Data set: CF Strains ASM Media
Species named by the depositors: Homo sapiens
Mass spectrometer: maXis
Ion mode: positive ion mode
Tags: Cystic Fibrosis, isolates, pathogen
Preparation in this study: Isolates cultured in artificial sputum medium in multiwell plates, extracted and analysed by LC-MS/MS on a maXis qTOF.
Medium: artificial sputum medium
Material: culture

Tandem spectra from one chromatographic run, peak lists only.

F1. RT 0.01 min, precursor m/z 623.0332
- Big peaks (over 30%): 475.993,477.988,540.007,623.032
- Mid-size peaks (5 to 30%): 206.971,208.966,287.947,291.938,331.952,332.938,351.961,371.971,391.978,393.969,411.991,413.979,414.972,415.970,455.992,457.000,457.981,496.003,541.007,558.020
- Small peaks (up to 5%): 125.991,167.938,191.953,204.973,290.929,310.993,349.964,395.969,413.260,435.996,559.021,602.023

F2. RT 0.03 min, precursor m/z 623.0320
- Big peaks (over 30%): 540.005,623.033
- Mid-size peaks (5 to 30%): 105.988,269.939,287.949,289.944,309.956,331.954,333.951,352.940,393.971,413.973,415.974,455.986,457.990,475.993,477.990,541.009,558.016
- Small peaks (up to 5%): 248.983,267.938,270.972,274.932,291.936,292.924,311.950,329.954,336.951,351.962,353.957,411.996,416.962,433.985,456.992,478.982,542.011

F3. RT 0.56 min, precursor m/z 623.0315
- Big peaks (over 30%): 477.990,540.005,623.031
- Mid-size peaks (5 to 30%): 125.992,267.941,269.939,289.945,291.944,331.952,333.948,352.946,353.959,371.965,391.969,393.971,413.978,414.960,415.972,416.954,435.991,455.991,457.982,475.991,478.983,495.994,540.119,541.013,542.021,558.015
- Small peaks (up to 5%): 287.945,288.994,289.995,309.999,351.960,373.958,456.997

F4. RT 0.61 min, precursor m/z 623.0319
- Big peaks (over 30%): 540.006,623.031
- Mid-size peaks (5 to 30%): 289.941,311.943,331.954,332.934,334.929,351.957,371.966,393.969,413.977,414.968,415.973,455.989,457.984,475.992,477.986,478.985,541.006,558.014,602.021
- Small peaks (up to 5%): 130.111,184.970,191.959,291.934,292.924,349.960,350.946,352.945,354.940,373.965,391.973,395.961,435.981,456.083,616.501

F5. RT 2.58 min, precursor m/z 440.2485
- Big peaks (over 30%): 233.069
- Mid-size peaks (5 to 30%): 87.101,108.041,114.093,115.085,126.057,131.001,132.102,152.064,153.061,155.082,167.210,171.080,180.085,183.152,184.149,188.087,209.129,210.122,213.088,213.123,227.104,229.161,230.113,231.100,234.074,253.129,259.091,264.145,270.147,279.046,279.126,324.112,330.059,355.114,361.001

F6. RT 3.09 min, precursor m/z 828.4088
- Big peaks (over 30%): 488.198,828.402
- Mid-size peaks (5 to 30%): 174.062,183.096,207.812,230.074,242.154,248.170,249.129,293.205,301.141,313.022,339.206,341.138,342.143,377.139,394.181,427.249,441.129,455.231,471.166,471.194,489.200,490.204,504.289,540.286,548.230,552.236,614.603,614.795,678.229,685.278,700.246,812.369,823.854,826.246

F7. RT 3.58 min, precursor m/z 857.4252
- Big peaks (over 30%): 326.171,441.233,742.368
- Mid-size peaks (5 to 30%): 105.070,161.047,199.107,209.092,215.140,227.100,239.079,255.154,286.107,304.109,308.156,327.170,340.114,383.862,389.204,399.185,417.192,430.188,439.256,442.237,528.231,615.244,643.293,714.371,724.348,725.372,740.519,741.422,743.357,744.360,840.404,855.445,857.425

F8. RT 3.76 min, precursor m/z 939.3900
- Big peaks (over 30%): 289.164
- Mid-size peaks (5 to 30%): 67.047,71.897,109.029,111.047,127.040,127.113,145.049,147.063,206.196,207.228,211.058,214.097,215.078,229.074,253.133,255.087,269.056,271.157,272.157,273.103,276.165,290.168,291.175,317.147,321.131,381.191,399.197,415.198,417.026,417.205,433.209,435.214,436.221,673.325,682.267

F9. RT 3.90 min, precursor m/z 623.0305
- Big peaks (over 30%): 540.006,623.030
- Mid-size peaks (5 to 30%): 232.098,331.955,339.065,339.134,351.962,373.959,393.969,395.962,411.992,415.972,455.987,475.993,477.989,478.984,495.984,501.872,540.094,541.007,558.013,559.028,560.021,621.041
- Small peaks (up to 5%): 84.079,89.991,155.065,186.023,210.160,215.954,253.056,288.134,290.010,297.900,393.191,442.432

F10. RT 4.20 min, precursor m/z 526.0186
- Big peaks (over 30%): 145.077,263.078,319.070,332.040,333.049
- Mid-size peaks (5 to 30%): 87.097,129.079,138.128,145.048,166.158,174.073,184.064,196.140,223.086,251.083,267.184,268.059,276.102,291.074,300.110,301.059,304.046,307.006,320.071,322.087,323.149,326.177,347.070,348.070,350.117,350.157,362.949,408.071,467.002,469.014,523.207

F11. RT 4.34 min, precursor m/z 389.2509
- Big peaks (over 30%): 202.109,389.250
- Mid-size peaks (5 to 30%): 78.088,100.022,123.116,135.061,149.026,175.123,176.098,178.056,206.070,208.064,212.080,244.998,251.008,253.104,257.041,257.130,264.035,267.234,279.990,285.005,285.189,297.043,297.159,300.072,301.099,301.154,316.991,354.074,363.244,365.886,367.031,367.126,372.091,387.242

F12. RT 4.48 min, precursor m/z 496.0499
- Big peaks (over 30%): 319.061,361.080
- Mid-size peaks (5 to 30%): 102.092,110.072,145.888,157.081,168.028,185.104,213.065,216.033,218.048,228.974,229.038,242.132,256.146,270.113,275.194,277.100,278.075,282.149,293.094,294.099,298.075,305.083,306.080,332.081,333.084,343.081,344.078,345.187,359.070,361.148,362.083,362.150,366.917,415.105
